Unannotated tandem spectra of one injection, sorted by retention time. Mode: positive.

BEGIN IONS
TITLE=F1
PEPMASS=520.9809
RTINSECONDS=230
519.276 15
446.898 4
442.263 5
369.210 4
327.205 4
298.164 5
283.167 4
265.165 8
254.155 6
250.801 6
243.152 18
239.153 7
221.138 36
202.121 5
199.128 13
178.113 5
177.113 54
175.095 5
168.107 8
161.114 5
159.102 4
155.099 43
146.092 14
141.053 4
134.089 4
133.086 100
131.070 20
124.082 9
117.090 7
111.904 8
111.073 7
102.067 23
90.063 5
89.060 66
87.045 8
80.056 12
END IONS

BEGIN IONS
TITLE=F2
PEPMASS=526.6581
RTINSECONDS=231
521.340 12
513.248 9
491.264 15
482.786 9
479.238 9
361.232 10
298.119 9
296.902 13
276.156 9
257.803 10
254.143 11
235.821 9
221.138 21
200.090 10
199.127 27
188.101 14
177.114 43
177.069 11
166.095 13
165.983 10
165.116 9
156.085 10
155.100 32
151.097 10
146.094 21
144.076 21
137.058 12
133.085 100
124.082 45
117.090 26
89.061 79
80.055 19
END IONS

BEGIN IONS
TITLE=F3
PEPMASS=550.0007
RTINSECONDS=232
547.633 10
547.304 11
528.221 8
503.303 6
329.879 6
295.116 5
293.179 5
288.179 5
282.813 5
249.119 5
248.795 6
243.152 21
235.797 7
232.131 12
227.148 9
221.138 32
212.118 9
211.043 5
199.125 41
198.995 6
190.119 6
188.105 34
177.112 73
168.107 10
166.088 8
155.100 50
146.092 23
144.077 18
134.092 11
133.085 100
131.068 7
124.083 14
102.068 35
89.060 80
87.046 6
80.056 16
END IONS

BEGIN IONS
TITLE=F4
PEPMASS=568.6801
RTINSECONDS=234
565.601 9
564.674 11
563.338 12
538.262 11
495.291 11
466.277 11
357.074 11
341.186 9
309.695 9
298.172 17
296.202 11
287.175 11
283.174 13
280.176 9
277.796 10
276.151 18
270.847 19
265.168 21
247.813 12
244.153 11
243.156 10
232.134 9
221.140 63
209.110 9
199.126 15
199.088 10
177.113 53
175.098 17
167.100 11
166.096 15
159.003 9
155.101 15
133.085 95
124.079 20
89.060 100
80.056 37
END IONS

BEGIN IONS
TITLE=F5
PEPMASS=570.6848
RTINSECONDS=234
563.007 11
557.674 10
525.293 18
485.283 13
481.257 11
438.250 10
408.658 11
349.219 14
341.933 12
309.178 12
292.168 10
276.157 10
272.836 11
270.839 10
263.104 10
254.143 11
243.153 21
237.990 13
224.107 15
221.141 17
199.125 29
188.105 15
185.105 14
179.116 10
177.113 60
166.088 16
164.109 12
155.099 42
151.064 11
146.088 10
133.088 100
130.965 10
124.079 15
102.067 35
89.060 25
80.056 12
END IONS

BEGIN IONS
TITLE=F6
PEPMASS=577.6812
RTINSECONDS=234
576.029 11
575.321 22
516.321 11
501.709 13
480.902 13
407.284 11
342.699 12
324.184 13
322.197 14
301.846 18
286.183 14
280.158 12
258.102 12
256.160 11
250.943 11
249.112 11
232.125 21
222.100 11
221.167 18
221.143 29
211.104 12
208.140 24
199.132 13
188.102 21
177.110 44
168.110 11
166.094 20
155.096 23
144.077 22
133.086 100
110.020 10
103.029 11
102.068 20
89.061 63
87.045 18
80.055 12
END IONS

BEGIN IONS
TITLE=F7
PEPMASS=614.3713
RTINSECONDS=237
612.331 11
611.707 9
610.351 9
607.694 12
607.396 14
607.370 15
605.726 10
602.047 8
601.332 8
566.210 10
439.250 11
379.145 9
345.862 11
335.194 9
293.067 9
265.164 16
257.818 11
254.141 9
232.140 15
221.134 22
219.131 10
210.123 18
199.118 15
196.084 10
188.099 11
188.067 8
186.114 9
178.115 8
177.111 44
168.109 8
166.090 27
155.099 16
134.088 18
133.086 100
124.082 8
89.061 75
END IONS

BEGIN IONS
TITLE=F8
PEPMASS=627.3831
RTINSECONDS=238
625.877 11
625.045 18
624.036 100
623.945 11
622.029 12
620.069 10
588.014 9
566.969 11
547.347 8
516.669 8
463.309 9
457.991 9
432.950 8
415.246 8
333.949 8
307.851 10
291.167 9
290.918 9
268.991 10
267.941 17
221.137 33
212.908 13
210.119 19
194.054 8
177.114 17
155.101 8
152.973 9
146.093 9
144.079 9
142.091 8
135.102 10
133.086 94
124.082 8
120.077 9
102.071 10
89.061 67
END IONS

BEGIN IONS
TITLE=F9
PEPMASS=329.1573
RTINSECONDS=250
329.157 100
327.212 7
327.169 10
306.131 5
305.128 8
296.024 6
293.217 10
285.098 8
283.160 6
279.004 6
265.026 5
256.985 11
249.126 5
248.152 9
227.103 7
217.096 6
200.078 12
191.143 9
185.024 6
177.118 7
149.097 10
145.067 6
129.073 8
127.080 10
115.839 15
107.086 8
97.103 6
79.074 11
END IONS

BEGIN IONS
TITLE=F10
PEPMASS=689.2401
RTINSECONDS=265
689.243 100
687.369 7
686.266 9
678.498 8
670.192 6
667.012 9
659.099 6
658.492 6
641.987 6
623.745 6
611.086 6
602.879 10
573.292 7
542.403 6
537.538 7
523.235 6
467.202 6
386.975 10
377.777 7
355.961 7
347.680 10
346.700 10
344.240 6
299.022 6
267.149 9
265.247 8
243.145 9
241.151 6
221.140 17
194.055 8
193.053 7
177.106 7
161.002 6
154.989 7
124.080 8
103.027 6
END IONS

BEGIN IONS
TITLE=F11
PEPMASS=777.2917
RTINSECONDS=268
777.292 100
775.288 9
773.344 13
761.124 6
746.287 5
740.997 5
734.000 4
732.046 5
715.263 6
696.992 8
686.859 5
640.338 4
637.072 7
599.698 8
567.234 4
514.961 4
479.009 4
457.253 7
446.776 4
443.139 5
430.180 4
385.106 5
383.241 5
347.148 4
338.986 6
337.406 5
281.106 4
232.133 9
217.103 7
205.013 5
196.090 9
192.065 5
173.089 5
149.020 6
120.078 5
90.065 4
END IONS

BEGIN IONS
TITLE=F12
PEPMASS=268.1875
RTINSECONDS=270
268.184 100
251.202 10
250.185 7
237.100 6
202.105 7
137.065 12
136.060 5
END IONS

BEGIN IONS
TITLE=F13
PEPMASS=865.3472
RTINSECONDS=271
865.350 100
863.349 8
862.396 11
861.377 4
845.028 6
803.268 7
764.021 5
758.965 4
699.286 5
688.807 5
674.962 4
664.265 5
634.151 7
608.577 5
598.082 4
584.246 5
573.020 4
529.290 5
437.239 4
425.341 4
401.121 7
386.093 6
364.172 4
342.067 5
341.023 5
318.246 4
299.177 5
292.301 4
283.176 4
238.077 5
215.030 9
207.116 5
176.978 5
155.068 10
151.071 5
145.091 6
END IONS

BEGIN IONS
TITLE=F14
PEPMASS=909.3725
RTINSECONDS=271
909.370 100
907.347 7
906.453 17
905.397 5
876.951 5
847.137 7
832.358 5
795.827 5
731.091 8
670.027 8
584.232 5
567.012 5
557.188 6
553.014 7
552.547 6
551.287 16
513.233 6
386.088 6
386.039 4
368.156 7
364.101 6
361.178 6
358.895 7
355.057 6
346.995 8
345.209 8
298.106 6
289.971 6
264.069 9
215.033 6
172.994 8
148.045 7
135.040 5
125.096 8
99.046 8
91.053 8
END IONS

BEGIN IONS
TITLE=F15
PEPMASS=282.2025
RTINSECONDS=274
282.206 100
189.169 8
163.110 9
81.067 9
END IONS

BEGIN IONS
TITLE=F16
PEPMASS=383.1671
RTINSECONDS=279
383.170 78
381.186 100
355.217 7
341.095 5
338.233 7
337.220 7
336.171 7
323.230 12
323.142 7
322.174 7
321.670 5
321.169 6
320.677 7
319.141 6
287.943 7
277.099 5
203.143 8
194.943 5
186.033 9
166.191 9
163.070 7
162.138 11
161.134 14
141.089 5
130.078 9
122.102 10
121.102 22
88.047 8
87.047 10
79.054 18
END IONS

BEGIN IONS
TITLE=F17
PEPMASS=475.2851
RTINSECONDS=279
475.285 100
473.277 7
464.819 4
459.263 4
449.188 8
443.353 4
443.009 4
441.118 7
439.535 5
437.125 5
431.129 5
429.278 10
428.120 4
415.254 8
411.144 4
404.674 5
398.028 6
391.957 4
387.905 5
387.010 6
371.959 5
364.916 5
360.861 4
355.074 7
340.181 6
339.270 6
297.174 7
285.152 5
278.896 4
275.088 5
273.100 5
255.257 6
217.059 4
212.245 7
147.084 6
140.064 8
END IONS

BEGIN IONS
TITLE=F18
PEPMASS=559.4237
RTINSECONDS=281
557.339 20
557.185 18
556.452 17
543.372 17
542.388 18
541.393 100
512.151 29
479.994 29
472.017 17
466.228 16
464.061 14
462.726 32
428.137 13
423.885 21
388.014 23
351.230 27
349.253 19
291.218 40
287.084 21
286.898 14
283.173 22
251.059 18
250.098 30
233.178 36
220.146 15
176.136 15
175.132 49
173.968 20
159.138 17
117.088 22
95.085 25
END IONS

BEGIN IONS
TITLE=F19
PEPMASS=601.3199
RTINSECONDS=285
601.321 100
599.366 3
599.262 5
599.221 3
597.025 4
589.205 3
581.272 3
574.069 3
550.007 4
548.645 3
539.245 4
534.061 4
467.253 3
461.220 3
452.224 4
437.175 3
431.924 2
392.232 3
383.189 2
359.168 3
357.129 3
355.251 4
337.161 3
307.861 2
291.088 2
245.153 2
237.207 2
220.156 2
219.008 3
215.179 3
199.154 5
175.081 2
161.125 3
155.103 4
140.118 3
117.068 4
END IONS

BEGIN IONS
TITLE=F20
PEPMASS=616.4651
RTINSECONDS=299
616.473 75
614.294 21
613.286 31
600.438 36
599.446 32
540.006 90
477.986 55
465.355 21
435.917 23
413.982 21
411.988 22
393.970 60
371.979 21
349.972 26
307.945 27
292.920 20
290.927 30
289.940 24
287.951 32
274.933 35
270.925 23
265.947 21
250.912 24
248.914 39
247.933 100
246.917 37
245.935 50
243.939 46
242.925 22
233.179 25
212.918 90
210.920 27
185.956 30
175.131 43
164.841 21
117.091 53
END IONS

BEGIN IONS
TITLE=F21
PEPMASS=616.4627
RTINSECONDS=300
616.456 100
600.442 22
599.431 21
558.017 37
556.113 20
540.011 30
477.989 38
475.992 24
457.984 27
414.001 20
411.984 25
393.974 26
371.971 22
353.954 38
351.959 34
331.956 29
329.959 32
321.151 20
311.948 22
291.218 61
289.942 20
288.934 46
286.077 24
269.936 62
267.938 45
251.922 19
248.984 21
247.938 76
245.936 49
243.943 22
233.176 32
204.972 40
186.963 20
175.142 36
170.965 23
117.091 41
END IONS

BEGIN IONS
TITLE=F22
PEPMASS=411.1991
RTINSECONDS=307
411.201 100
409.218 11
409.184 4
407.125 4
395.964 4
391.136 4
388.152 5
381.820 7
370.070 4
369.210 7
367.989 5
353.220 4
353.185 6
351.175 16
340.222 4
329.192 5
291.165 11
259.998 4
231.141 3
217.145 4
211.942 5
209.156 4
174.980 5
155.066 8
149.134 4
123.118 5
121.098 5
113.053 5
96.028 5
95.086 4
81.072 7
END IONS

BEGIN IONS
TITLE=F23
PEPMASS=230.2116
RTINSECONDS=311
230.213 100
212.240 4
212.202 14
202.217 68
184.206 7
167.024 3
85.102 3
END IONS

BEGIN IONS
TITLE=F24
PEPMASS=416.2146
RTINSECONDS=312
416.209 5
403.985 2
401.217 1
391.143 3
390.189 1
388.158 2
357.151 1
355.129 2
331.193 1
309.174 2
281.142 9
281.096 2
277.011 2
237.021 1
213.029 1
203.141 1
199.151 2
187.093 1
171.189 2
157.176 1
157.103 1
151.148 2
151.116 1
147.069 4
136.085 2
135.082 13
133.089 2
120.089 9
119.086 100
117.062 2
107.087 4
105.066 2
105.048 3
104.049 2
91.052 2
END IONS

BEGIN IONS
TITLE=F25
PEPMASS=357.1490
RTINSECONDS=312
357.149 100
355.245 7
355.207 6
341.256 4
340.264 4
337.969 4
333.162 5
304.119 5
274.816 4
259.174 6
193.980 6
187.027 5
159.016 6
154.076 6
111.116 5
END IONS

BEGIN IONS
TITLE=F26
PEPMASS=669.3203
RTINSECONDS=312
667.228 7
666.424 7
645.317 7
629.290 6
614.319 6
569.401 7
554.238 8
546.991 8
532.247 6
529.214 7
509.175 6
493.249 11
438.196 16
423.202 7
412.919 7
406.165 7
376.169 8
359.148 11
358.147 16
357.149 100
343.136 6
336.174 6
313.167 7
232.127 5
225.016 9
221.130 8
211.036 9
209.166 8
200.098 5
189.110 7
183.007 7
181.044 8
174.138 7
155.967 8
145.098 6
127.076 9
END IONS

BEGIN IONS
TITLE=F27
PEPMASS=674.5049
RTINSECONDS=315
674.509 100
661.391 17
658.490 12
657.480 36
655.348 13
649.276 15
554.375 12
545.393 23
467.269 16
426.306 15
407.305 13
377.150 11
370.728 17
359.141 16
357.146 23
353.179 16
350.178 17
349.259 24
340.218 16
339.041 12
331.121 14
327.192 11
316.993 12
291.217 16
287.178 21
241.156 16
233.169 16
231.132 19
182.104 18
176.134 15
171.112 12
165.076 20
131.078 20
117.091 33
99.033 11
91.054 19
END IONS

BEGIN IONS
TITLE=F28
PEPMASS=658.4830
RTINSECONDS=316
656.445 8
655.364 12
655.309 7
648.356 9
644.732 9
643.313 11
549.713 7
483.354 13
425.324 7
424.173 9
407.293 15
405.127 8
366.811 7
357.155 13
349.256 10
344.149 9
343.132 16
317.164 6
292.214 7
291.216 22
281.180 8
235.176 9
234.102 7
233.176 23
215.161 6
202.140 7
175.132 68
139.073 7
133.087 8
132.093 6
118.092 13
117.091 100
115.078 28
102.068 9
99.082 12
89.061 6
END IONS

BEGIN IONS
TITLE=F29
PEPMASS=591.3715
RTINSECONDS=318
591.370 100
589.400 11
574.302 6
565.608 13
557.442 11
546.385 6
545.365 13
542.335 6
503.316 6
488.329 10
488.161 6
481.262 8
473.245 7
467.978 5
453.252 6
445.102 6
437.228 7
411.150 12
405.169 9
379.111 10
357.170 9
351.123 7
321.236 5
313.175 8
283.260 5
281.169 8
277.091 8
269.137 8
259.090 6
244.215 8
239.955 7
END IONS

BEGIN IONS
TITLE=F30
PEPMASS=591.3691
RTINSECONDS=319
591.373 100
588.349 4
570.202 4
545.378 4
517.604 4
515.276 7
475.287 4
445.291 5
393.201 4
353.210 3
345.165 4
333.214 4
314.209 5
280.263 5
279.100 5
275.206 5
273.180 8
247.156 6
230.050 7
207.052 5
205.103 7
199.129 5
195.042 5
156.078 4
155.068 6
97.030 4
END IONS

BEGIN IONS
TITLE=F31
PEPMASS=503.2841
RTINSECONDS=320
503.279 100
501.321 7
501.289 4
500.324 5
488.251 5
467.164 4
463.167 4
461.067 3
459.262 5
459.125 3
458.270 3
458.171 3
457.274 12
441.165 4
424.171 4
412.266 3
388.749 4
369.275 5
367.212 4
357.152 8
313.202 3
307.191 3
281.959 4
261.185 3
248.216 5
247.179 8
240.959 4
206.165 4
183.118 3
165.051 4
145.103 5
108.070 3
89.051 5
87.047 4
83.087 4
79.049 4
END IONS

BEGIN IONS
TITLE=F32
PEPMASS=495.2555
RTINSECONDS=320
495.251 100
489.188 26
488.191 21
471.179 28
454.171 17
446.183 25
438.220 18
437.216 59
435.244 56
427.085 15
423.125 17
423.102 14
422.779 18
419.192 16
415.313 15
415.231 43
405.160 14
391.160 16
376.217 23
375.213 56
373.202 15
358.162 14
356.021 18
335.216 14
283.122 14
268.987 18
255.171 32
247.045 14
233.150 15
175.151 21
165.090 14
163.144 19
122.109 22
121.095 16
107.088 18
86.088 22
END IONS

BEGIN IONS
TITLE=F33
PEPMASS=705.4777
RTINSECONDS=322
679.400 6
669.072 6
520.549 5
518.248 6
451.288 5
375.291 12
374.273 8
373.306 6
373.272 17
358.287 32
357.281 100
357.153 28
356.276 5
355.258 8
341.116 7
337.257 9
312.286 5
311.182 5
253.197 5
251.199 5
250.134 6
247.170 12
221.149 6
218.025 6
215.181 6
207.138 5
181.127 6
177.112 6
175.154 5
174.906 5
147.115 7
136.110 6
135.109 6
133.085 8
111.080 5
83.087 5
END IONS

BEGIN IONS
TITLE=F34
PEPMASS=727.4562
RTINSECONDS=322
725.364 5
723.315 4
721.990 4
693.543 4
670.987 4
669.327 5
665.324 5
614.290 4
555.305 5
487.308 5
485.248 7
458.185 5
434.276 5
433.293 25
426.225 4
417.289 7
416.275 10
415.282 100
414.271 5
413.265 18
357.975 4
340.238 6
337.104 11
277.215 5
251.028 4
242.912 4
225.162 7
203.141 5
200.249 5
187.103 5
175.156 5
155.069 11
135.078 4
135.010 5
105.069 5
89.064 7
END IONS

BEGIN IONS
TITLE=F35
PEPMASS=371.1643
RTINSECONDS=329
371.162 100
369.194 6
369.160 4
368.223 5
355.068 5
333.209 9
328.196 7
315.078 6
263.823 6
263.208 7
246.985 4
178.092 4
139.036 5
133.099 5
103.043 4
101.057 8
END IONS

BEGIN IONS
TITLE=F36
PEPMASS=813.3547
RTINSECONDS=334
813.349 100
811.578 8
811.377 48
810.035 8
809.416 10
808.386 8
798.412 7
794.389 7
781.558 7
777.728 8
755.354 17
754.355 12
753.343 10
751.351 16
748.323 7
710.797 8
678.279 7
671.442 9
570.789 7
499.048 7
457.179 8
385.101 7
349.186 7
348.221 6
337.249 7
312.197 19
309.219 13
301.187 7
281.147 9
252.185 8
216.131 8
203.023 7
175.031 11
169.126 9
147.945 8
133.080 7
END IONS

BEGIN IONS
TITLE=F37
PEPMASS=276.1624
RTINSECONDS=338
276.162 100
274.281 6
260.125 41
246.120 5
221.161 7
220.103 27
213.942 8
203.126 7
165.052 11
154.941 10
146.061 8
END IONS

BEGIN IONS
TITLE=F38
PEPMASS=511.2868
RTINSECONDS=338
511.285 100
509.308 11
509.236 11
509.112 3
508.213 2
464.215 3
459.066 3
449.223 3
439.187 4
423.181 3
419.180 6
401.167 3
389.235 4
389.189 3
374.174 4
371.164 6
358.223 7
339.288 10
333.214 4
301.148 3
290.142 5
271.209 4
257.139 4
249.191 3
244.923 2
244.138 3
244.090 4
231.176 4
201.109 5
183.114 3
175.149 4
147.075 4
142.020 2
110.067 4
96.088 3
END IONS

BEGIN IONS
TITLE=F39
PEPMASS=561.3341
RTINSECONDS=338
551.389 41
547.100 27
545.753 49
532.066 46
521.197 29
519.108 37
515.324 66
510.123 27
501.265 32
498.122 36
457.265 39
457.179 39
449.186 37
441.243 42
439.273 53
427.247 27
411.287 53
399.227 41
395.237 66
381.227 31
357.028 58
285.129 56
279.201 32
207.159 32
205.127 32
203.109 41
201.120 36
185.134 36
171.115 46
170.104 71
161.005 56
159.026 32
158.107 46
157.130 53
155.067 100
END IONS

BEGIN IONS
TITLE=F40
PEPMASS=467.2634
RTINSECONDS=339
467.258 100
465.284 21
465.250 12
465.204 6
464.567 4
459.136 6
458.157 3
456.207 4
446.315 5
442.228 3
433.742 3
432.272 3
431.815 6
424.297 4
419.175 11
389.162 4
385.287 3
363.007 4
355.070 3
349.198 3
327.197 5
288.116 5
277.008 4
260.004 5
237.013 3
229.071 5
221.227 4
177.096 5
155.015 7
149.097 5
142.068 4
133.085 4
126.026 4
89.059 5
75.045 7
END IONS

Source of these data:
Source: Homo sapiens
Instrument: maXis impact HD
Preparation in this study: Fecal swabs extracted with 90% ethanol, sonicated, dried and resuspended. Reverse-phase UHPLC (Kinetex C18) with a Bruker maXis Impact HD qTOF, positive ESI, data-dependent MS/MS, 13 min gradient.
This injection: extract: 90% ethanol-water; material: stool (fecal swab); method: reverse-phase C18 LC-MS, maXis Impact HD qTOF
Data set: American Gut Phase 1 - Metabolomics
